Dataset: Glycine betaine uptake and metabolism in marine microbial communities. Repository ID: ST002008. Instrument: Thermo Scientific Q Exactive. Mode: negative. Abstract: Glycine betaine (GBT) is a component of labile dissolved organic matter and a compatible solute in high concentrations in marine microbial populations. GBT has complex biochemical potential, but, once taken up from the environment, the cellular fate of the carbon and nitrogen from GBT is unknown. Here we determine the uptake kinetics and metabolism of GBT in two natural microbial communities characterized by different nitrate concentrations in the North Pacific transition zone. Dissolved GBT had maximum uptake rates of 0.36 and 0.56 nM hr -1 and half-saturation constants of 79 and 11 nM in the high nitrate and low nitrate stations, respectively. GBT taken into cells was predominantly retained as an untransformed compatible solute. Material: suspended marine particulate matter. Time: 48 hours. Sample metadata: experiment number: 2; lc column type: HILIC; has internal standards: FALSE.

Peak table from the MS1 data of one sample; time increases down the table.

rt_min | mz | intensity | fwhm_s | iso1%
0.05 | 60.9873 | 9.1e5 | 4 | -
0.07 | 61.9874 | 2.9e6 | 3 | -
0.08 | 96.9589 | 2.8e6 | 3 | -
0.08 | 90.0085 | 2.6e6 | 3 | -
0.08 | 122.0348 | 1.8e6 | 3 | -
0.08 | 73.0282 | 1.6e6 | 3 | -
0.08 | 87.0439 | 8.2e5 | 3 | -
0.12 | 88.0391 | 5.6e6 | 3 | -
0.12 | 125.9278 | 3.6e6 | 3 | -
0.12 | 139.9370 | 2.9e6 | 3 | -
0.12 | 117.9275 | 2.6e6 | 16 | -
0.12 | 60.9877 | 1.6e6 | 3 | -
0.12 | 145.0509 | 1.5e6 | 4 | -
0.12 | 225.8538 | 9.0e5 | 3 | -
0.13 | 65.0132 | 4.6e6 | 3 | -
0.13 | 83.0238 | 3.9e6 | 3 | -
0.13 | 60.9879 | 3.6e6 | 3 | -
0.13 | 60.9955 | 3.4e6 | 4 | -
0.13 | 91.0289 | 3.3e6 | 3 | 2
0.13 | 109.0395 | 3.0e6 | 4 | -
0.13 | 82.0398 | 2.3e6 | 4 | -
0.13 | 92.0242 | 2.1e6 | 2 | -
0.13 | 60.9887 | 1.7e6 | 4 | -
0.13 | 86.0235 | 1.6e6 | 39 | -
0.13 | 68.0129 | 1.4e6 | 3 | -
0.13 | 66.0085 | 9.6e5 | 4 | -
0.13 | 95.0239 | 9.0e5 | 4 | -
0.13 | 82.0286 | 8.2e5 | 3 | -
0.14 | 61.0006 | 1.1e6 | 2 | -
0.15 | 60.0079 | 4.5e6 | 3 | 1
0.15 | 216.8534 | 1.2e6 | 12 | -
0.15 | 75.0075 | 1.9e6 | 23 | -
0.15 | 283.2643 | 1.1e6 | 68 | -
0.17 | 107.0351 | 2.6e6 | 2 | 3
0.17 | 132.0556 | 1.9e6 | 2 | 7
0.17 | 109.0395 | 1.8e6 | 2 | -
0.17 | 120.0555 | 1.1e6 | 3 | -
0.17 | 114.9329 | 1.0e6 | 15 | -
0.17 | 130.0400 | 1.0e6 | 2 | 6
0.17 | 121.0508 | 7.9e5 | 3 | -
0.18 | 60.0079 | 4.2e6 | 3 | 2
0.19 | 60.9880 | 2.0e6 | 3 | -
0.19 | 60.9881 | 8.8e5 | 2 | -
0.19 | 60.9829 | 7.9e5 | 4 | -
0.20 | 60.9881 | 4.7e6 | 3 | -
0.20 | 60.9948 | 2.7e6 | 2 | -
0.20 | 60.9833 | 9.2e5 | 2 | -
0.21 | 255.2329 | 1.2e6 | 155 | -
0.22 | 60.9879 | 5.2e6 | 2 | -
0.22 | 60.9888 | 2.8e6 | 2 | -
0.22 | 61.0005 | 1.2e6 | 2 | -
0.23 | 109.0395 | 2.0e6 | 4 | -
0.23 | 82.0398 | 1.4e6 | 4 | -
0.23 | 92.0242 | 1.0e6 | 4 | -
0.24 | 60.0079 | 3.7e6 | 3 | -
0.26 | 83.0238 | 3.0e6 | 3 | -
0.26 | 107.0351 | 2.3e6 | 4 | -
0.27 | 61.9870 | 2.3e6 | 33 | -
0.28 | 60.9829 | 1.2e6 | 3 | -
0.29 | 60.9957 | 5.2e6 | 4 | -
0.29 | 60.9880 | 3.6e6 | 2 | -
0.30 | 60.9879 | 6.0e6 | 3 | -
0.30 | 60.9831 | 1.0e6 | 2 | -
0.30 | 61.0007 | 9.9e5 | 3 | -
0.30 | 60.9956 | 5.5e6 | 2 | -
0.30 | 60.9950 | 2.4e6 | 2 | -
0.30 | 60.9890 | 1.7e6 | 3 | -
0.30 | 60.9829 | 1.2e6 | 3 | -
0.31 | 61.0006 | 1.2e6 | 2 | -
0.32 | 60.9879 | 6.0e6 | 2 | 1
0.32 | 60.9829 | 1.2e6 | 2 | -
0.32 | 60.9663 | 8.1e5 | 3 | -
0.33 | 60.9882 | 5.0e6 | 2 | 1
0.33 | 60.9948 | 2.5e6 | 10 | -
0.34 | 60.9956 | 6.0e6 | 5 | -
0.34 | 83.0238 | 4.4e6 | 2 | -
0.34 | 107.0351 | 4.2e6 | 2 | -
0.34 | 109.0395 | 2.7e6 | 2 | 3
0.34 | 65.0132 | 2.2e6 | 2 | -
0.34 | 82.0398 | 2.0e6 | 2 | -
0.34 | 91.0289 | 1.9e6 | 2 | -
0.34 | 145.0510 | 1.8e6 | 2 | -
0.34 | 92.0242 | 1.8e6 | 2 | -
0.34 | 132.0556 | 1.7e6 | 4 | -
0.34 | 61.0006 | 1.1e6 | 3 | -
0.34 | 68.0129 | 1.1e6 | 2 | -
0.34 | 120.0555 | 9.9e5 | 2 | -
0.34 | 131.0352 | 9.8e5 | 3 | -
0.34 | 121.0508 | 9.4e5 | 2 | -
0.34 | 82.0286 | 8.1e5 | 2 | -
0.35 | 60.9829 | 1.2e6 | 2 | -
0.35 | 60.9665 | 8.3e5 | 3 | -
0.36 | 60.9878 | 4.8e6 | 3 | 2
0.38 | 60.9881 | 6.0e6 | 5 | -
0.38 | 60.9958 | 5.5e6 | 8 | -
0.38 | 61.0006 | 1.2e6 | 6 | -
0.39 | 60.9878 | 5.3e6 | 2 | -
0.40 | 60.0079 | 3.3e6 | 12 | 2
0.40 | 60.9830 | 1.3e6 | 8 | -
0.40 | 61.0004 | 9.4e5 | 3 | -
